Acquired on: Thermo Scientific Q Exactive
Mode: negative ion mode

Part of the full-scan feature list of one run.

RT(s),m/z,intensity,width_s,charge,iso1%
614,354.102,6.6e4,15,-,-
614,470.215,6.4e4,7,-,-
614,214.083,6.1e4,42,-,-
614,131.071,5.8e4,74,-,-
614,131.994,5.2e4,27,-,-
614,216.830,4.8e4,21,-,-
614,131.035,3.9e4,21,-,-
615,213.093,2.1e5,20,-,-
615,119.035,1.6e5,55,-,-
615,120.016,1.3e5,69,-,-
615,150.948,9.1e4,58,-,-
615,169.087,7.4e4,149,-,-
615,96.977,7.3e4,17,-,-
615,308.044,6.7e4,20,-,-
615,130.055,5.6e4,11,-,-
615,153.922,5.1e4,62,-,-
615,93.046,4.8e4,8,-,-
617,146.908,3.7e5,34,-,-
617,92.928,3.3e5,31,-,-
617,131.138,3.0e5,8,-,-
617,131.043,2.3e5,11,-,-
617,146.046,1.9e5,21,-,-
617,130.105,1.8e5,21,-,-
617,148.906,1.5e5,8,-,-
617,137.035,1.1e5,15,-,-
617,130.060,1.1e5,13,-,-
617,328.069,1.0e5,24,-,-
617,157.872,8.8e4,48,-,-
617,159.066,6.3e4,30,-,-
617,136.991,6.0e4,52,-,-
617,84.009,5.0e4,18,-,-
617,135.956,4.9e4,30,-,-
617,188.939,4.2e4,52,-,-
618,116.035,3.0e5,22,-,-
618,370.079,1.1e5,22,-,-
618,221.104,8.1e4,80,-,-
618,124.004,5.6e4,15,-,-
618,159.085,3.9e4,56,-,-
619,120.020,9.2e4,66,-,-
619,108.937,5.9e4,30,-,-
619,165.022,5.4e4,14,-,-
621,224.165,3.7e5,38,1,17
621,128.072,2.8e5,55,-,-
621,74.024,1.0e5,42,-,-
621,122.024,6.4e4,89,-,-
621,101.981,4.6e4,74,-,-
621,180.926,4.5e4,30,-,-
622,175.984,2.5e5,41,-,-
622,90.971,1.5e5,86,-,-
622,164.035,5.0e4,54,-,-
622,145.040,3.9e4,58,-,-
624,122.033,2.1e5,273,-,-
624,151.061,4.8e4,13,-,-
625,147.986,2.8e5,11,-,-
625,286.078,2.3e5,10,-,-
625,196.025,1.4e5,47,-,-
625,148.906,1.2e5,13,-,-
625,301.120,9.4e4,13,-,-
625,268.068,4.8e4,11,-,-
625,105.960,3.9e4,74,-,-
626,244.031,1.5e5,13,-,-
626,188.036,9.0e4,29,-,-
626,96.009,5.4e4,114,-,-
628,149.043,1.9e5,14,-,-
628,100.040,1.3e5,20,-,-
628,222.012,1.2e5,32,-,-
628,290.055,1.2e5,38,-,-
628,149.040,8.0e4,17,-,-
628,124.984,7.4e4,71,-,-
628,346.025,6.1e4,42,-,-
628,217.106,4.6e4,9,-,-
628,207.999,4.5e4,39,-,-
628,388.036,4.5e4,41,-,-
628,232.026,4.0e4,30,-,-
629,199.055,3.6e5,21,-,-
629,306.033,1.8e5,17,-,-
629,206.002,1.6e5,41,-,-
629,319.077,7.5e4,26,-,-
631,147.987,2.5e5,13,-,-
631,264.022,1.1e5,38,-,-
631,270.039,4.2e4,41,-,-
632,130.040,2.9e5,6,-,-
632,148.101,2.4e5,10,-,-
632,141.070,9.6e4,14,-,-
632,102.019,6.6e4,23,-,-
636,332.145,3.4e5,20,1,9
636,130.134,2.6e5,13,-,-
636,123.989,1.0e5,67,-,-
639,148.102,8.9e4,21,-,-
642,233.021,1.7e5,38,-,-
642,181.009,1.3e5,59,-,-
642,204.970,6.8e4,59,-,-
642,246.981,5.0e4,63,-,-
645,147.987,6.9e4,6,-,-
650,140.964,9.9e4,10,-,-
650,77.015,9.4e4,7,-,-
650,216.901,5.7e4,6,-,-
654,130.040,9.1e4,4,-,-
654,147.986,4.7e4,19,-,-
657,192.958,1.3e5,108,-,-
657,194.955,3.7e4,48,-,-
659,141.070,1.1e5,7,-,-
659,217.104,7.0e4,10,-,-
659,216.900,6.4e4,4,-,-
659,219.977,5.0e4,47,-,-
659,177.967,4.0e4,64,-,-
663,143.991,1.3e5,85,-,-
663,322.967,3.9e4,28,-,-
664,140.964,1.1e5,9,-,-
664,240.964,6.8e4,55,-,-
664,338.998,4.4e4,24,-,-
666,256.995,1.6e5,48,-,-
669,140.963,1.2e5,18,-,-
669,77.015,1.0e5,12,-,-
670,179.989,3.0e5,14,1,10
672,284.051,1.1e5,40,-,-
672,278.043,6.2e4,29,-,-
673,238.025,2.8e5,20,1,12
673,119.050,2.5e5,16,1,10
673,93.034,2.1e5,33,-,-
673,344.073,9.3e4,36,-,-
673,248.973,6.0e4,115,-,-
673,148.970,5.8e4,23,-,-
673,399.096,4.6e4,12,-,-
673,443.131,4.6e4,13,-,-
673,580.161,4.5e4,12,-,-
673,162.940,4.1e4,20,-,-
675,338.056,3.4e5,20,1,13
675,163.040,3.2e5,27,1,11
675,405.104,1.4e5,16,1,23
675,420.059,1.1e5,22,1,19
675,361.140,1.0e5,13,1,20
675,217.105,9.6e4,6,-,-
675,276.054,9.3e4,17,-,-
675,181.064,9.1e4,26,-,-
675,459.108,7.5e4,17,-,-
675,541.111,4.6e4,19,-,-
675,211.883,4.6e4,60,-,-
675,441.081,4.0e4,16,-,-
676,202.048,2.4e5,37,-,-
676,360.038,7.8e4,22,-,-
676,216.043,4.2e4,14,-,-
676,399.087,4.2e4,23,-,-
676,481.090,3.7e4,14,-,-
678,180.143,2.4e5,16,1,14
678,278.034,1.4e5,24,-,-
678,322.078,1.3e5,22,-,-
678,314.946,6.7e4,28,-,-
679,180.143,3.2e5,10,-,-
679,127.001,7.8e4,45,-,-
679,130.134,6.5e4,20,-,-
679,147.022,5.3e4,34,-,-
680,141.070,1.2e5,20,-,-
680,217.104,9.7e4,14,-,-
680,236.024,9.5e4,26,-,-
680,202.987,5.1e4,39,-,-
682,77.015,1.0e5,10,-,-
682,115.004,4.7e4,24,-,-
682,158.989,3.9e4,75,-,-
683,162.019,4.6e4,85,-,-
683,175.996,4.0e4,48,-,-
685,299.006,2.4e5,39,1,10
685,234.976,1.3e5,45,-,-
685,283.028,1.1e5,42,-,-
685,223.020,1.1e5,68,-,-
685,236.992,9.6e4,44,-,-
685,381.009,5.7e4,14,-,-
686,220.996,2.2e5,39,-,-
686,374.992,1.3e5,35,-,-
686,359.015,9.0e4,35,-,-
686,183.004,8.3e4,20,-,-
686,236.971,5.0e4,47,-,-
689,132.982,3.0e5,17,-,-
689,77.015,1.2e5,26,-,-
689,88.004,1.0e5,13,-,-
689,215.129,3.9e4,7,-,-
690,254.170,3.0e5,7,-,-
690,281.039,2.0e5,8,-,-
690,146.046,1.9e5,8,-,-
690,90.971,1.6e5,10,-,-
690,108.022,1.2e5,8,-,-
690,360.152,1.1e5,7,-,-
690,132.030,1.1e5,6,-,-
690,237.091,9.8e4,6,-,-
690,380.163,9.4e4,7,-,-
690,501.215,9.0e4,7,-,-
690,148.040,8.1e4,41,-,-
690,156.121,6.7e4,7,-,-
690,383.138,5.9e4,6,-,-
690,109.029,5.7e4,7,-,-
690,426.072,5.5e4,6,-,-
690,181.014,5.3e4,10,-,-
690,199.097,4.8e4,7,-,-
690,399.117,4.6e4,6,-,-
690,136.007,4.5e4,6,-,-
690,141.030,4.4e4,17,-,-
690,112.104,4.2e4,7,-,-
690,211.108,4.1e4,6,-,-
690,228.088,4.0e4,6,-,-
692,199.055,2.7e5,24,1,20
